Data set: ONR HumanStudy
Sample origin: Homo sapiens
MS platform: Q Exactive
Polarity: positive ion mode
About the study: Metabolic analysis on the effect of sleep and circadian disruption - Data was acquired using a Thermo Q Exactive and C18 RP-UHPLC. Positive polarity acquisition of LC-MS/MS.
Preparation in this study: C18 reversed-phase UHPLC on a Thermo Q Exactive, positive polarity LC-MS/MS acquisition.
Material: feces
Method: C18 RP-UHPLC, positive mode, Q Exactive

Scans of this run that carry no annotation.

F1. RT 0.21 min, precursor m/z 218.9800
84.9596 : 113, 85.9630 : 6, 88.9524 : 8, 102.9702 : 19, 120.9805 : 7, 134.9987 : 26, 135.9994 : 6, 153.0092 : 14, 162.9935 : 32, 163.9941 : 9, 164.9914 : 5, 172.9530 : 8, 172.9779 : 18, 182.9615 : 7, 190.9514 : 9, 190.9886 : 196, 191.9896 : 61, 192.9865 : 27, 194.9826 : 7, 200.9729 : 114, 201.9738 : 41, 202.9702 : 17, 208.9635 : 7, 218.9833 : 1000

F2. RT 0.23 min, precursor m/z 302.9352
84.9597 : 171, 85.0291 : 150, 106.9516 : 148, 122.9259 : 557, 131.0206 : 353, 137.0190 : 372, 143.0190 : 514, 149.0190 : 252, 152.0238 : 263, 155.0195 : 188, 161.0317 : 189, 164.0262 : 251, 173.0296 : 1000, 178.0146 : 193, 179.0320 : 324, 182.0349 : 413, 182.9369 : 451, 184.0170 : 252, 188.0349 : 236, 194.0349 : 250, 200.9865 : 301, 203.0400 : 491, 206.9703 : 156, 213.1233 : 986, 224.0448 : 271, 233.0511 : 447, 256.9340 : 158, 274.9452 : 401

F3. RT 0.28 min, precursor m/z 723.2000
85.0284 : 146, 97.0283 : 50, 127.0391 : 72, 145.0515 : 47, 198.9852 : 74, 201.0110 : 39, 219.0211 : 36, 241.0000 : 39, 243.0212 : 46, 245.0501 : 102, 261.0272 : 172, 272.0686 : 38, 279.0428 : 77, 281.0738 : 34, 291.0431 : 39, 301.0202 : 44, 305.0752 : 42, 321.0555 : 112, 343.0333 : 39, 362.1023 : 35, 365.1040 : 67, 381.0864 : 1000, 382.0817 : 162, 383.0804 : 61, 441.0898 : 67, 463.0715 : 63, 479.0565 : 35, 485.3019 : 65

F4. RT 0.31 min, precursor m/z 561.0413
85.0292 : 63, 127.0392 : 52, 148.0624 : 43, 180.9774 : 134, 198.9854 : 1000, 199.9897 : 150, 200.9863 : 86, 216.9958 : 162, 219.0976 : 77, 228.9956 : 192, 240.9954 : 502, 241.9981 : 76, 242.9969 : 48, 245.0507 : 103, 259.0058 : 199, 260.0112 : 46, 283.0053 : 316, 284.0071 : 91, 301.0154 : 622, 302.0170 : 126, 303.0140 : 72, 319.0238 : 85, 343.0266 : 315, 344.0284 : 90, 403.0545 : 46, 463.0688 : 432, 464.0710 : 148, 465.0695 : 63

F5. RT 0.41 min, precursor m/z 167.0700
56.9652 : 21, 84.9597 : 220, 102.9702 : 52, 103.0541 : 35, 107.0491 : 36, 120.0808 : 1000, 120.9808 : 28, 121.0652 : 25, 121.0841 : 202, 122.0600 : 28, 125.0599 : 21, 130.9819 : 78, 131.0490 : 27, 141.0548 : 30, 144.9975 : 215, 149.0598 : 22, 167.0701 : 101

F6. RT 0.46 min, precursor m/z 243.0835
70.0653 : 435, 84.0443 : 183, 84.0808 : 158, 86.0599 : 171, 87.0441 : 246, 90.9476 : 210, 95.0490 : 185, 99.0439 : 230, 109.0649 : 183, 116.0706 : 231, 120.9661 : 347, 143.0339 : 296, 145.9661 : 192, 149.9628 : 187, 152.0706 : 188, 153.0547 : 285, 155.0700 : 257, 156.0674 : 358, 161.9608 : 171, 169.0493 : 212, 179.0723 : 198, 181.0493 : 258, 191.9741 : 182, 198.0789 : 277, 225.1245 : 160, 226.0714 : 240, 226.1470 : 319, 243.0834 : 1000

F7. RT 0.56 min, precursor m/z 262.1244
70.0659 : 546, 81.0707 : 531, 85.0292 : 459, 86.0970 : 515, 87.0439 : 598, 95.0500 : 511, 95.0612 : 664, 97.0655 : 564, 98.0609 : 479, 99.0440 : 714, 116.0708 : 622, 139.0770 : 502, 151.0753 : 648, 163.0753 : 640, 166.0864 : 724, 167.0723 : 533, 174.1030 : 587, 176.1184 : 1000, 181.0857 : 780, 190.1363 : 708, 191.0726 : 500, 191.1094 : 501, 199.0973 : 843, 209.0841 : 474, 209.1176 : 660, 216.1248 : 597, 217.0885 : 467, 227.0912 : 707

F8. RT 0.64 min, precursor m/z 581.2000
123.0454 : 75, 139.0396 : 46, 147.0779 : 26, 151.0388 : 228, 181.0508 : 23, 285.0777 : 21, 303.0852 : 1000, 304.0886 : 168

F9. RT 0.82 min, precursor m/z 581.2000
123.0440 : 64, 130.0515 : 33, 139.0409 : 47, 147.0783 : 43, 151.0390 : 232, 181.0518 : 35, 193.0507 : 23, 285.0800 : 27, 303.0366 : 29, 303.0853 : 1000, 304.0887 : 149

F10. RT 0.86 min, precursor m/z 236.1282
55.9348 : 167, 81.0707 : 22, 90.9484 : 22, 105.0709 : 22, 125.0973 : 21, 132.0809 : 1000, 133.0842 : 102, 135.0818 : 27, 142.0516 : 23, 150.0914 : 46, 153.0931 : 30, 169.9354 : 23, 172.9531 : 54, 178.0862 : 490, 179.0901 : 64, 183.9123 : 146, 185.9285 : 36, 190.1227 : 48, 191.0727 : 22, 192.1048 : 23, 201.9229 : 130, 203.9385 : 94, 213.9227 : 563, 214.9258 : 34, 219.9329 : 60, 231.9328 : 84, 236.1277 : 85

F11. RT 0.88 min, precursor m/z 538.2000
103.0397 : 39, 123.0448 : 60, 127.0400 : 38, 137.0613 : 31, 139.0405 : 62, 145.0510 : 26, 151.0390 : 249, 163.0626 : 20, 165.0543 : 147, 197.0809 : 268, 198.0865 : 24, 303.0851 : 1000, 304.0930 : 113

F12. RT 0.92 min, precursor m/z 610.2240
113.0717 : 33, 123.0457 : 76, 139.0402 : 30, 151.0388 : 160, 159.0764 : 276, 176.1030 : 283, 177.1091 : 21, 181.0506 : 29, 193.0516 : 24, 285.0773 : 24, 303.0531 : 47, 303.0850 : 1000, 304.0937 : 171
